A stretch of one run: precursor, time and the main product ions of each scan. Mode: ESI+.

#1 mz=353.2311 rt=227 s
m/z = 353.2353 351.2145 298.8651 294.9164 294.2401 276.9059 276.2340 274.8428 251.9478 248.9415 245.8634 242.1294 234.9034 174.9049
Intensity = 1.000 0.178 0.128 0.299 0.243 0.194 0.164 0.125 0.128 0.151 0.118 0.128 0.197 0.132

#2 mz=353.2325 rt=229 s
m/z = 353.2312 351.1921 335.1822 331.8989 329.8862 313.8965 294.9196 293.8719 290.8907 276.9066 261.8788 247.0843 236.8713 233.1578
Intensity = 1.000 0.094 0.066 0.054 0.055 0.098 0.092 0.055 0.080 0.130 0.058 0.072 0.064 0.062

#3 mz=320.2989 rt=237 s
m/z = 318.2732 303.2450 300.9737 299.9019 294.9297 254.0771 251.9377 248.0372 245.8937 238.0992 228.2364 224.8906 196.9162 174.9808
Intensity = 0.741 0.361 0.278 0.334 0.352 0.287 0.315 0.500 0.287 0.352 1.000 0.343 0.370 0.306

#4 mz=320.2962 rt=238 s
m/z = 320.2978 318.2752 272.8827 258.9513 236.8768 234.8702 229.2391 228.2319 215.8913 214.9276 204.8800 196.9202 187.9104 177.9786
Intensity = 1.000 0.281 0.152 0.180 0.175 0.184 0.249 0.300 0.161 0.166 0.189 0.175 0.244 0.194

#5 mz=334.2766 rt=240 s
m/z = 334.2764 317.9423 312.9334 303.8781 294.9181 293.9156 290.9092 283.2494 276.9110 269.9294 258.8989 254.8907 252.9100 242.2141
Intensity = 0.860 0.308 0.860 0.273 1.000 0.238 0.331 0.256 0.924 0.349 0.674 0.390 0.233 0.628

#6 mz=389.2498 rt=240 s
m/z = 389.2524 355.8807 339.8161 336.8763 332.8519 327.8929 300.9737 285.0870 272.8879 269.9137 247.8665 223.0805 215.8819 198.0849
Intensity = 1.000 0.142 0.152 0.135 0.199 0.142 0.149 0.145 0.170 0.152 0.131 0.156 0.142 0.135

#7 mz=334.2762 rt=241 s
m/z = 334.2759 312.9288 294.9196 286.9163 278.9065 277.9107 276.9117 265.9124 263.8866 260.9071 259.8917 258.9006 254.8773 242.2142
Intensity = 0.646 0.404 1.000 0.286 0.241 0.236 0.946 0.222 0.251 0.355 0.340 0.616 0.384 0.512

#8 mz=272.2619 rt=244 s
m/z = 272.2613 269.0870 256.1236 252.9607 248.9013 239.9619 234.9512 230.9341 228.8560 216.9322 213.0905 186.2277 182.8763 152.0487
Intensity = 1.000 0.210 0.174 0.225 0.138 0.188 0.239 0.174 0.123 0.152 0.167 0.145 0.239 0.152

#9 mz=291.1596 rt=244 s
m/z = 291.1582 278.9211 272.8857 270.9163 269.9137 253.9146 250.8764 241.9211 240.0311 237.9321 230.9922 224.9001 195.9286 156.0442
Intensity = 1.000 0.170 0.176 0.207 0.309 0.202 0.160 0.197 0.239 0.202 0.197 0.186 0.154 0.202

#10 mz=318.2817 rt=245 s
m/z = 318.2809 316.2926 303.1594 290.9614 286.1751 265.9175 262.9115 257.9018 248.9416 246.8840 239.0989 234.8876 232.9411 226.2204
Intensity = 1.000 0.092 0.124 0.075 0.086 0.075 0.071 0.106 0.108 0.084 0.086 0.071 0.189 0.269

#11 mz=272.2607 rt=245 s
m/z = 272.2625 270.2484 260.9203 249.9383 244.1771 243.9281 239.9521 234.9550 215.0865 213.9086 206.8831 191.9162 186.2277 182.8763
Intensity = 1.000 0.106 0.185 0.126 0.119 0.116 0.122 0.212 0.139 0.079 0.089 0.103 0.103 0.122

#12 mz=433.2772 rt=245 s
m/z = 433.2789 431.3142 414.8619 365.8588 352.8447 352.3181 332.1893 327.1776 316.3720 260.1384 254.8703 251.0986 213.1184 206.8831
Intensity = 1.000 0.222 0.119 0.116 0.111 0.122 0.102 0.127 0.102 0.125 0.100 0.108 0.108 0.125

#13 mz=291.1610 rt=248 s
m/z = 291.1577 285.3454 272.8857 269.9242 267.0830 263.9150 251.1087 242.9137 241.8815 224.9097 207.9481 206.9106 183.9468 168.0933
Intensity = 1.000 0.084 0.081 0.067 0.067 0.081 0.067 0.070 0.067 0.074 0.074 0.065 0.097 0.063

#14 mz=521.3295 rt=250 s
m/z = 521.3320 478.1212 459.7350 449.2978 437.4458 437.2458 426.1338 337.2274 333.8528 331.1561 272.1280 257.0835 223.9452 185.0551
Intensity = 1.000 0.081 0.096 0.083 0.105 0.076 0.081 0.076 0.090 0.074 0.090 0.074 0.083 0.087

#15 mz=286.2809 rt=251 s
m/z = 286.2826 284.2969 269.9286 244.9392 243.0627 240.1002 232.8853 230.9438 225.8977 215.8884 214.0922 208.8776 206.8868 198.9291
Intensity = 1.000 0.158 0.129 0.111 0.096 0.096 0.101 0.101 0.101 0.147 0.114 0.098 0.093 0.132

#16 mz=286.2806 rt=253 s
m/z = 286.2818 284.3018 269.9260 260.9204 258.8958 247.0343 244.9447 244.0833 243.9082 223.1034 208.9328 206.9075 205.8758 199.1540
Intensity = 1.000 0.182 0.167 0.149 0.109 0.109 0.102 0.113 0.164 0.102 0.105 0.189 0.098 0.091

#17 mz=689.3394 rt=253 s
m/z = 689.3330 630.7224 611.7520 580.7476 564.1085 552.7953 528.2915 527.2812 517.2792 475.9632 445.2130 413.2525 354.8713 353.1617
Intensity = 1.000 0.090 0.146 0.090 0.107 0.090 0.215 0.174 0.118 0.090 0.092 0.135 0.115 0.120

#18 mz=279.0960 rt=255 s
m/z = 270.9410 268.9093 258.9471 244.9247 236.9596 235.9666 230.1404 219.0593 218.9318 214.9238 206.1869 199.9310 156.9692 135.9007
Intensity = 0.528 0.618 0.582 0.546 0.655 0.673 0.473 0.600 0.745 0.618 0.455 1.000 0.691 0.727

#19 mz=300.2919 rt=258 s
m/z = 300.2908 297.2253 270.9201 266.9562 242.9534 235.9010 233.9079 222.9542 220.1740 218.1168 212.9244 194.9092 182.9194 171.9082
Intensity = 1.000 0.228 0.240 0.199 0.287 0.187 0.199 0.228 0.211 0.181 0.310 0.275 0.193 0.199

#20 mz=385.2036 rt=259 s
m/z = 385.2085 383.2187 355.1476 340.0462 327.3737 316.1793 308.0372 306.8970 302.8678 297.0699 284.8610 261.9305 243.8783 229.9181
Intensity = 1.000 0.136 0.100 0.103 0.115 0.106 0.100 0.118 0.127 0.127 0.103 0.115 0.100 0.127

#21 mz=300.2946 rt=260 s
m/z = 300.2943 294.1124 291.8973 272.8857 261.9098 256.0829 254.8805 251.9276 249.9157 230.9438 221.8799 212.9162 202.8594 160.9718
Intensity = 1.000 0.074 0.074 0.076 0.083 0.078 0.083 0.086 0.078 0.071 0.095 0.107 0.102 0.086

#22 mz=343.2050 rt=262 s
m/z = 319.3952 316.0433 310.9080 304.9125 297.1154 276.9125 249.8476 245.1143 241.2416 240.2370 231.0794 203.1228 187.9279 183.1782
Intensity = 0.042 0.047 0.043 0.050 0.044 0.049 0.042 0.045 0.221 1.000 0.044 0.054 0.043 0.056

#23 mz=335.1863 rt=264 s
m/z = 335.1818 314.9317 312.9293 306.9194 294.9262 291.8973 290.9004 286.9006 281.8886 276.9050 276.1175 258.9006 249.1830 224.9002
Intensity = 0.560 0.440 0.353 0.234 0.788 0.359 0.304 0.435 0.397 1.000 0.223 0.565 0.223 0.207

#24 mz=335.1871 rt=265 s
m/z = 320.8894 317.9312 312.9275 295.9255 294.9212 293.7189 289.8968 277.9000 276.9088 259.8973 258.9014 254.8805 254.1991 251.0986
Intensity = 0.222 0.378 0.350 0.261 0.855 0.233 0.222 0.355 1.000 0.350 0.672 0.472 0.211 0.244

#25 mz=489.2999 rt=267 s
m/z = 489.3062 446.8616 428.8596 412.8423 411.8334 410.8359 392.9323 392.8302 386.9137 374.8309 352.8808 340.8191 314.8497 223.9357
Intensity = 0.772 0.853 1.000 0.362 0.403 0.604 0.329 0.584 0.389 0.886 0.295 0.315 0.557 0.322

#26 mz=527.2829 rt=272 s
m/z = 527.2840 508.8113 479.4604 469.5045 453.7951 435.3684 428.8622 411.0834 392.1016 383.7899 365.2622 322.1353 293.8501 275.0910
Intensity = 1.000 0.043 0.058 0.057 0.055 0.047 0.080 0.047 0.042 0.044 0.082 0.055 0.050 0.042

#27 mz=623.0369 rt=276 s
m/z = 623.0369 621.4245 558.0204 540.0086 477.9939 475.9928 455.9898 415.9760 393.9715 349.9665 331.9594 329.9698 290.9324 287.9574
Intensity = 0.710 1.000 0.211 0.377 0.237 0.181 0.148 0.148 0.303 0.128 0.112 0.108 0.117 0.119

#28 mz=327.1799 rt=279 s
m/z = 327.1771 295.0643 277.8787 264.9205 257.9224 255.8687 251.8568 247.8867 239.9422 238.8770 237.8610 226.9026 196.9203 188.1727
Intensity = 1.000 0.163 0.139 0.143 0.151 0.139 0.147 0.155 0.143 0.187 0.183 0.163 0.183 0.127

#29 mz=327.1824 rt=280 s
m/z = 327.1813 301.9034 283.0564 280.0507 278.9774 266.0319 252.9202 251.1070 244.2070 236.9989 236.9008 227.8927 205.0717 201.0476
Intensity = 1.000 0.140 0.091 0.093 0.115 0.096 0.081 0.086 0.118 0.091 0.086 0.081 0.088 0.083

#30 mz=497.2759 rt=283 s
m/z = 497.2781 465.4937 439.2343 428.8094 423.2962 418.9401 406.1996 356.3138 342.8109 327.8814 290.8962 288.0654 245.9934 189.8905
Intensity = 1.000 0.223 0.250 0.228 0.234 0.212 0.217 0.217 0.272 0.261 0.255 0.277 0.212 0.212

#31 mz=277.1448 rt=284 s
m/z = 270.9745 269.9203 253.9400 252.9709 235.9505 234.9537 232.9438 216.9452 210.9279 200.9340 198.9325 189.1270 180.9247 161.1012
Intensity = 0.084 0.106 0.125 0.109 0.078 1.000 0.088 0.294 0.091 0.088 0.525 0.100 0.169 0.081

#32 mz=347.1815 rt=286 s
m/z = 323.8997 317.8932 315.0921 302.8900 298.8982 254.2500 253.1432 242.9081 237.0087 233.0800 229.9181 217.9004 213.8916 184.9338
Intensity = 0.367 0.444 0.356 0.467 0.489 1.000 0.411 0.356 0.344 0.400 0.344 0.400 0.411 0.400

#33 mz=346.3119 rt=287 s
m/z = 346.3075 339.9018 335.6841 329.8813 306.9194 297.2034 272.8963 269.9243 255.2619 254.2518 248.1477 235.0402 213.0440 201.0386
Intensity = 1.000 0.153 0.182 0.182 0.144 0.178 0.157 0.144 0.250 0.208 0.157 0.148 0.140 0.140

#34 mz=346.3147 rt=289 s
m/z = 320.0792 300.9406 297.1704 291.1246 290.9071 284.9149 283.8936 259.9044 258.9164 254.2516 240.2287 233.0703 230.9341 189.0481
Intensity = 0.168 0.184 0.168 0.168 0.162 0.184 0.168 0.190 0.162 1.000 0.168 0.168 0.173 0.184

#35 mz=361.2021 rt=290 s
m/z = 361.2003 333.1893 332.1919 331.1949 329.8858 321.1565 320.1612 319.1556 302.1471 299.9098 269.9083 263.0972 262.9218 256.1951
Intensity = 1.000 0.043 0.048 0.113 0.088 0.066 0.302 0.080 0.048 0.052 0.050 0.041 0.045 0.049

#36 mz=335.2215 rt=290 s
m/z = 333.2163 312.9294 306.8859 299.9067 294.9223 286.8955 276.9132 259.9115 258.9044 248.8813 246.8640 245.8734 237.8731 230.9779
Intensity = 0.283 0.453 0.239 0.226 0.981 0.352 1.000 0.264 0.585 0.264 0.245 0.333 0.220 0.208

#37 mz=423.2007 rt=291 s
m/z = 423.2007 383.1657 359.8966 355.1836 351.3615 344.0986 340.4074 337.1750 334.8670 331.2205 313.2337 309.1609 267.3332 243.8684
Intensity = 1.000 0.043 0.047 0.044 0.051 0.048 0.042 0.042 0.044 0.048 0.043 0.050 0.052 0.042

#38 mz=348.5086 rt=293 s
m/z = 346.3132 333.1893 321.3806 309.1795 308.6753 272.8963 269.1080 268.8631 264.2051 257.9224 256.2709 254.8835 254.2520 236.9008
Intensity = 1.000 0.159 0.145 0.138 0.130 0.214 0.159 0.243 0.170 0.130 0.177 0.214 0.366 0.134

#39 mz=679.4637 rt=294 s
m/z = 679.4625 677.3900 659.2957 645.3711 637.5817 604.2545 597.0834 564.4217 537.5988 471.3296 383.1408 363.0598 357.8316 269.0191
Intensity = 1.000 0.052 0.034 0.035 0.031 0.033 0.030 0.033 0.029 0.037 0.034 0.029 0.028 0.028

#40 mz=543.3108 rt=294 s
m/z = 543.3185 541.2409 511.2846 445.3206 434.7967 428.8554 410.8379 400.8087 381.1803 370.1704 356.8315 344.8914 341.8556 337.1573
Intensity = 1.000 0.117 0.082 0.084 0.086 0.086 0.130 0.088 0.104 0.113 0.079 0.088 0.082 0.093

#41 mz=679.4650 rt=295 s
m/z = 679.4628 676.0836 639.3489 607.3925 606.8113 563.3821 548.2037 541.1964 515.7437 468.9108 459.2022 407.4467 369.1875 363.3636
Intensity = 1.000 0.049 0.043 0.045 0.042 0.055 0.043 0.042 0.046 0.041 0.041 0.047 0.055 0.042

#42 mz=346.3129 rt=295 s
m/z = 346.3131 289.9077 282.8527 281.8993 279.1554 275.1228 256.2690 255.2548 254.2500 247.8867 243.0727 241.0593 215.9007 187.0725
Intensity = 1.000 0.120 0.120 0.133 0.127 0.123 0.223 0.200 0.713 0.120 0.133 0.130 0.143 0.123

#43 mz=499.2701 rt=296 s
m/z = 499.2709 409.1700 394.3011 392.1675 391.1555 373.1416 371.8035 355.1227 346.9187 337.1206 329.8929 286.8441 242.0798 226.9603
Intensity = 1.000 0.352 0.283 0.441 0.400 0.310 0.276 0.386 0.331 0.421 0.269 0.290 0.262 0.276

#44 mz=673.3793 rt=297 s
m/z = 671.3733 665.3493 621.2170 601.3903 536.5203 360.2039 359.2035 284.1554 283.1518 253.1404 208.1057 207.1019 178.0956 177.0903
Intensity = 0.118 0.124 0.130 0.124 0.121 0.118 0.231 0.182 1.000 0.113 0.383 0.645 0.121 0.490

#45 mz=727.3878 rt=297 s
m/z = 727.3857 724.4816 696.3614 695.3504 663.3361 622.3135 413.2116 381.1932 369.1878 338.1630 337.1607 310.1468 207.0977 177.0928
Intensity = 1.000 0.021 0.046 0.101 0.027 0.037 0.071 0.031 0.058 0.020 0.129 0.029 0.035 0.030

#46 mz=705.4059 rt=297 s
m/z = 360.2071 359.2070 329.1983 285.1618 284.1570 283.1547 253.1460 208.0994 207.1021 178.0908 177.0903
Intensity = 0.026 0.149 0.059 0.038 0.136 1.000 0.063 0.036 0.388 0.054 0.308

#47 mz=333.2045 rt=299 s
m/z = 311.0429 309.0450 303.1550 294.9247 290.8962 281.8993 276.9146 272.0755 271.0775 254.8791 245.8634 240.0805 238.0796 236.8719
Intensity = 0.425 0.475 0.750 1.000 0.888 0.463 1.000 0.425 0.413 0.900 0.900 0.438 0.413 0.663

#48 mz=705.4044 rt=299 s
m/z = 705.3985 703.4366 622.0153 506.5631 432.3544 359.2055 329.1902 284.1562 283.1535 253.1443 208.1044 207.1017 178.0939 177.0925
Intensity = 0.203 0.050 0.054 0.046 0.045 0.137 0.108 0.203 1.000 0.049 0.054 0.397 0.052 0.335

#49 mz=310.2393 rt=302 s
m/z = 310.2411 301.8259 289.9077 276.9073 268.9198 258.8959 258.1290 249.1529 245.8734 244.0178 237.0185 233.8982 187.0289 178.9921
Intensity = 1.000 0.282 0.248 0.235 0.275 0.335 0.221 0.383 0.315 0.235 0.228 0.248 0.228 0.215

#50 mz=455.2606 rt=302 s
m/z = 455.2591 452.7505 452.2441 423.2266 415.0609 409.1611 392.1648 391.1347 355.1198 350.8828 323.1544 315.1487 270.2490 187.9978
Intensity = 1.000 0.072 0.234 0.089 0.073 0.127 0.060 0.073 0.073 0.092 0.060 0.088 0.073 0.070

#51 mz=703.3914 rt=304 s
m/z = 644.0276 617.3780 585.8283 561.8852 530.2156 476.2693 470.8730 413.2585 413.1151 379.8413 311.1136 283.1472 207.1033 177.0934
Intensity = 0.494 0.471 0.447 0.471 0.518 0.565 0.765 0.600 0.482 0.506 0.471 0.788 0.847 1.000

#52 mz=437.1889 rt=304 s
m/z = 437.1898 409.1520 392.1537 391.1479 373.1374 356.1312 355.1295 351.1930 339.0210 337.1252 332.8569 292.0222 255.1396 223.0589
Intensity = 0.495 0.699 0.232 1.000 0.339 0.163 0.446 0.159 0.156 0.242 0.197 0.156 0.163 0.156

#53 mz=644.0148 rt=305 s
m/z = 641.2869 622.6955 543.5272 518.8609 474.1987 423.1044 406.8422 391.1649 347.1443 346.1558 343.1269 324.1255 250.9775 233.0761
Intensity = 1.000 0.393 0.438 0.405 0.405 0.449 0.461 0.393 0.427 0.686 0.416 0.449 0.461 0.393

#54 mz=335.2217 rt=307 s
m/z = 335.2242 333.2028 329.8929 317.9387 312.9346 303.1647 302.0253 299.9351 294.9229 276.9120 258.9117 248.9416 246.8767 123.0868
Intensity = 1.000 0.290 0.125 0.131 0.199 0.280 0.122 0.153 0.380 0.178 0.240 0.137 0.199 0.134

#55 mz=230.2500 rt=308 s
m/z = 230.2487 223.9071 178.9239
Intensity = 1.000 0.085 0.069

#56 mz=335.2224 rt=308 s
m/z = 335.2202 312.9277 299.9229 296.2481 295.9174 294.9215 277.9040 276.9149 272.0545 270.9241 258.8999 243.8684 222.9891 207.9114
Intensity = 1.000 0.096 0.091 0.103 0.094 0.219 0.089 0.169 0.080 0.080 0.080 0.078 0.094 0.080

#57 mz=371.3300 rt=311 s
m/z = 360.2958 350.1319 336.8970 329.8640 325.0365 319.1219 317.0414 299.9903 292.8129 290.9135 285.8625 269.2693 268.2670 245.8674
Intensity = 0.052 0.054 0.089 0.068 0.051 0.051 0.055 0.062 0.052 0.052 0.052 0.232 1.000 0.058

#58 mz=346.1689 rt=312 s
m/z = 322.1582 318.0474 311.1988 311.0494 309.0450 293.1815 293.0508 268.8884 265.1400 255.2471 254.2571 247.8666 201.0025 191.0253
Intensity = 0.185 0.185 0.360 0.245 0.420 0.210 0.370 0.185 1.000 0.340 0.600 0.185 0.190 0.215

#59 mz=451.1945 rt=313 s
m/z = 446.1798 424.1831 423.1766 416.1656 406.1664 405.1644 387.1545 369.1429 367.1289 352.1451 351.1359 349.1789 334.8670 269.1080
Intensity = 0.161 0.102 0.512 0.116 0.155 1.000 0.500 0.341 0.112 0.092 0.443 0.100 0.106 0.096

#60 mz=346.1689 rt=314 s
m/z = 346.1652 343.1326 318.0453 311.0691 309.0450 297.1814 293.1768 293.0584 265.1447 263.0562 254.2478 228.0643 219.0571 217.0449
Intensity = 0.423 0.423 0.394 0.514 0.472 0.303 0.472 1.000 0.458 0.303 0.761 0.916 0.704 0.352

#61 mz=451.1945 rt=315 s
m/z = 444.1528 424.1811 423.1703 421.1392 407.9990 406.1689 405.1633 388.1576 387.1564 371.9808 369.1451 351.1335 261.1080 240.9901
Intensity = 0.130 0.214 0.713 0.114 0.149 0.236 1.000 0.122 0.401 0.141 0.583 0.611 0.112 0.122

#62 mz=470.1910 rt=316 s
m/z = 447.1752 442.8555 428.1800 425.1707 424.1835 423.1753 407.1611 406.1651 405.1641 388.1716 387.1517 369.1445 351.1358 277.0057
Intensity = 0.089 0.075 0.064 0.061 0.061 0.708 0.090 0.081 1.000 0.078 0.317 0.487 0.357 0.095

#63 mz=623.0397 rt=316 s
m/z = 623.0316 559.0180 558.0199 540.0082 477.9918 475.9974 455.9932 415.9737 393.9691 351.9728 331.9497 289.9526 269.9372 229.9258
Intensity = 0.796 0.149 0.165 1.000 0.396 0.351 0.161 0.165 0.214 0.167 0.190 0.141 0.141 0.171

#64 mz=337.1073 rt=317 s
m/z = 337.1094 335.2243 334.2048 319.2245 313.1263 301.0622 295.9137 294.9150 290.8929 276.9020 266.9998 266.1463 258.8988 245.0598
Intensity = 1.000 0.350 0.265 0.142 0.135 0.173 0.135 0.285 0.158 0.135 0.150 0.192 0.188 0.138

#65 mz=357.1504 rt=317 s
m/z = 357.1505 355.1717 329.8814 308.9093 276.9020 276.0858 262.9219 243.9083 242.8938 232.8562 206.8832 196.7772 190.9108 187.9104
Intensity = 1.000 0.097 0.112 0.133 0.106 0.130 0.124 0.094 0.139 0.103 0.148 0.115 0.121 0.124

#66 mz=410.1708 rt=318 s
m/z = 405.1677 385.1649 378.0048 375.0115 369.1436 361.0222 351.1332 341.9846 339.9959 315.3411 311.0430 303.0232 283.9580 254.8806
Intensity = 1.000 0.360 0.250 0.294 0.941 0.250 0.684 0.287 0.265 0.250 0.272 0.302 0.279 0.243

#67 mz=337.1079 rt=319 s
m/z = 337.1055 335.2161 312.9403 308.9105 302.0585 295.2023 294.9164 279.8968 276.9163 270.9150 259.8971 228.9815 221.0925 202.0975
Intensity = 1.000 0.259 0.086 0.091 0.063 0.061 0.144 0.065 0.117 0.072 0.079 0.075 0.065 0.060

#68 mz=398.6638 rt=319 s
m/z = 387.1512 379.9034 375.1637 369.0148 359.1593 358.1536 357.1525 354.0193 348.2260 318.8601 316.0434 294.8344 263.8323 190.0750
Intensity = 0.099 0.120 0.099 0.184 0.120 0.340 1.000 0.099 0.102 0.099 0.096 0.096 0.112 0.094

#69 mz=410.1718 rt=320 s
m/z = 405.1672 399.6737 396.1606 388.1704 387.1578 378.1412 370.8829 369.1435 360.0175 351.1343 346.0288 338.0614 291.1332 242.9733
Intensity = 0.742 0.180 0.246 0.205 1.000 0.184 0.168 0.504 0.152 0.865 0.164 0.152 0.160 0.152

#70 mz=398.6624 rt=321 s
m/z = 396.6971 387.1530 377.9057 359.1411 358.1508 357.1472 349.0235 347.1562 332.8611 324.8527 320.8781 309.1683 282.0706 271.0146
Intensity = 0.079 0.077 0.093 0.117 0.217 1.000 0.081 0.101 0.087 0.079 0.085 0.071 0.077 0.071

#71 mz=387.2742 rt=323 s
m/z = 387.2738 350.8719 340.0360 336.0930 331.2142 330.7155 328.8517 326.0947 313.2166 311.8642 309.1795 281.9529 247.0143 244.9946
Intensity = 1.000 0.043 0.037 0.042 0.106 0.043 0.041 0.039 0.041 0.048 0.036 0.052 0.046 0.037

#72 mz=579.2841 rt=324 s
m/z = 579.2842 577.3652 531.1170 513.1164 510.6699 405.1527 354.2741 353.2700 351.1296 341.0508 282.9809 248.9997 230.9947 165.0001
Intensity = 0.276 0.046 0.083 0.068 0.045 0.053 0.246 1.000 0.085 0.053 0.057 0.074 0.059 0.055

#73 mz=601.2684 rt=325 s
m/z = 601.2650 599.3718 598.7162 533.8070 472.1922 465.1166 438.7001 392.1143 354.8354 313.2730 300.9848 272.9806 270.9879 199.1180
Intensity = 1.000 0.035 0.030 0.028 0.027 0.031 0.030 0.030 0.029 0.026 0.043 0.028 0.056 0.027

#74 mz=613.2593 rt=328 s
m/z = 611.3025 610.3970 610.2587 597.2283 595.2468 525.1089 508.7176 497.1950 397.0654 353.8634 347.6671 325.2204 293.1948 282.9895
Intensity = 0.295 0.302 0.860 0.310 1.000 0.302 0.357 0.302 0.287 0.287 0.326 0.279 0.318 0.271

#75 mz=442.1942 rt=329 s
m/z = 437.1908 419.1796 405.1775 404.1680 403.1637 401.1641 394.6642 394.1664 385.1574 376.6520 371.9931 369.1492 367.1474 351.1295
Intensity = 0.231 0.310 0.334 0.197 0.500 0.245 0.452 1.000 0.769 0.303 0.224 0.369 0.286 0.338

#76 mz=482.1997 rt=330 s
m/z = 444.1883 438.1940 437.1844 423.1796 417.1554 405.1662 387.1562 369.1429 363.1282 352.1342 351.1399 347.1700 313.2809 261.1779
Intensity = 0.332 0.447 0.284 0.308 0.370 1.000 0.332 0.312 0.264 0.317 0.356 0.370 0.308 0.365

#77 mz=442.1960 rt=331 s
m/z = 419.1784 405.1695 403.6636 403.1689 394.6684 394.1635 385.6591 385.1576 383.1485 379.1956 376.1532 367.1448 365.1555 351.1323
Intensity = 0.334 0.274 0.290 0.782 0.208 1.000 0.205 0.374 0.221 0.166 0.171 0.174 0.245 0.150

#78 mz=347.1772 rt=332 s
m/z = 331.2180 311.0617 308.9106 304.1722 303.1623 293.0688 274.1298 256.9610 249.2837 241.1287 228.0564 219.0499 216.0975 209.9662
Intensity = 0.175 0.154 0.138 0.199 1.000 0.272 0.199 0.215 0.138 0.134 0.402 0.150 0.134 0.134

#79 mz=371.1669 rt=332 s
m/z = 371.1643 365.1521 347.1753 345.2089 325.0644 324.3244 318.0410 316.0591 293.0685 290.8932 280.0294 277.0293 258.9955 243.8685
Intensity = 1.000 0.169 0.169 0.196 0.218 0.160 0.178 0.204 0.156 0.191 0.151 0.151 0.240 0.160

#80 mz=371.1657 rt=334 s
m/z = 371.1657 355.0395 339.2126 339.0210 333.1745 326.9817 316.0519 315.1487 298.3585 292.0499 285.8625 282.2741 273.8645 250.8701
Intensity = 1.000 0.111 0.097 0.100 0.113 0.103 0.166 0.124 0.113 0.103 0.103 0.108 0.095 0.092

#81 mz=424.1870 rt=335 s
m/z = 421.2658 420.1831 419.1775 410.1793 402.1690 401.1770 385.0203 383.1742 381.1221 365.1467 335.2180 331.2026 321.1336 290.0380
Intensity = 0.374 0.253 1.000 0.241 0.428 0.681 0.259 0.331 0.374 0.500 0.247 0.241 0.259 0.241

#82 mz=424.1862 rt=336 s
m/z = 419.1797 415.4247 410.1712 402.1697 401.1712 384.1647 383.1622 374.6536 347.1611 341.2587 314.9225 276.9975 273.1336 266.1463
Intensity = 0.420 0.243 0.278 0.249 1.000 0.243 0.461 0.278 0.302 0.290 0.231 0.249 0.225 0.231

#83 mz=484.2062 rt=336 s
m/z = 453.1938 444.1937 437.1862 425.1873 420.1791 419.1790 418.1707 416.1865 401.1685 383.1564 365.1450 314.2805 313.2767 258.9972
Intensity = 0.046 0.128 0.519 0.113 0.086 1.000 0.054 0.065 0.457 0.432 0.357 0.093 0.539 0.054

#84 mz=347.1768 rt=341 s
m/z = 347.1798 343.1839 338.1686 325.1720 313.2013 311.0710 307.1602 295.1924 293.0546 278.1552 275.1494 266.1503 239.2488 228.0626
Intensity = 0.341 0.320 0.153 0.762 0.156 0.341 0.188 0.228 1.000 0.159 0.169 0.423 0.188 0.164

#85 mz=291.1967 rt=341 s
m/z = 291.1941 271.1091 269.1164 258.9985 255.1046 245.9435 245.1443 236.9308 233.9177 224.1361 222.9828 208.9237 197.0187 194.9039
Intensity = 1.000 0.128 0.102 0.133 0.112 0.102 0.117 0.092 0.122 0.097 0.102 0.128 0.128 0.097

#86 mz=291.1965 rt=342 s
m/z = 291.1953 287.0278 281.0865 277.0081 273.1175 259.1421 256.0727 252.9202 247.1546 237.0873 215.1240 210.0216 207.0299 206.0954
Intensity = 1.000 0.162 0.207 0.173 0.073 0.101 0.123 0.145 0.168 0.184 0.134 0.156 0.207 0.156

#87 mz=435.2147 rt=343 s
m/z = 435.2101 433.2831 432.7718 432.2677 418.1577 402.1883 371.1736 369.1830 351.1884 322.1486 321.1475 285.3562 285.1194 221.0522
Intensity = 0.078 0.086 0.159 0.155 0.068 0.066 0.061 0.060 0.063 0.288 1.000 0.071 0.094 0.088

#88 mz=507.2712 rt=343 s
m/z = 507.2757 461.1928 438.1936 437.1927 435.1579 421.1853 420.1856 419.1805 402.1717 401.1698 384.1624 383.1609 366.1499 365.1485
Intensity = 0.229 0.103 0.083 0.440 0.083 0.107 0.141 1.000 0.169 0.590 0.111 0.375 0.145 0.497

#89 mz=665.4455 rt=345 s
m/z = 665.4482 663.3389 641.3633 640.3613 632.3567 627.2853 537.7171 493.5629 469.7947 389.1819 372.1724 371.1665 315.1682 191.1047
Intensity = 1.000 0.136 0.015 0.015 0.015 0.011 0.013 0.011 0.012 0.014 0.013 0.098 0.014 0.011

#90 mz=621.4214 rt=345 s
m/z = 621.4226 619.3097 558.0224 541.0071 540.0082 523.2346 477.9898 475.9838 455.9879 449.2009 393.9772 313.2760 289.9503 267.9467
Intensity = 1.000 0.059 0.020 0.009 0.050 0.009 0.024 0.013 0.015 0.009 0.019 0.009 0.010 0.013

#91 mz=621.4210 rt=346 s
m/z = 621.4235 619.3212 558.0227 541.0079 540.0085 477.9909 441.3341 413.9799 393.9762 331.9571 314.2770 313.2801 269.9453 245.9383
Intensity = 1.000 0.126 0.071 0.043 0.175 0.074 0.038 0.051 0.044 0.040 0.043 0.055 0.035 0.034

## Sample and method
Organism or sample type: Cyanobacteria
Instrument: microTOF LC
Preparation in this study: Crude extracts and 75% and 100% MeOH fractions after C8 chromatography; analysed by LC-MS on a microTOF LC instrument.
Setting: freshwater
Material: culture extract
Method: microTOF LC
Project: Freshwater Cyanobacteria Crudes and Fractions University of Hawaii at Manoa
Repository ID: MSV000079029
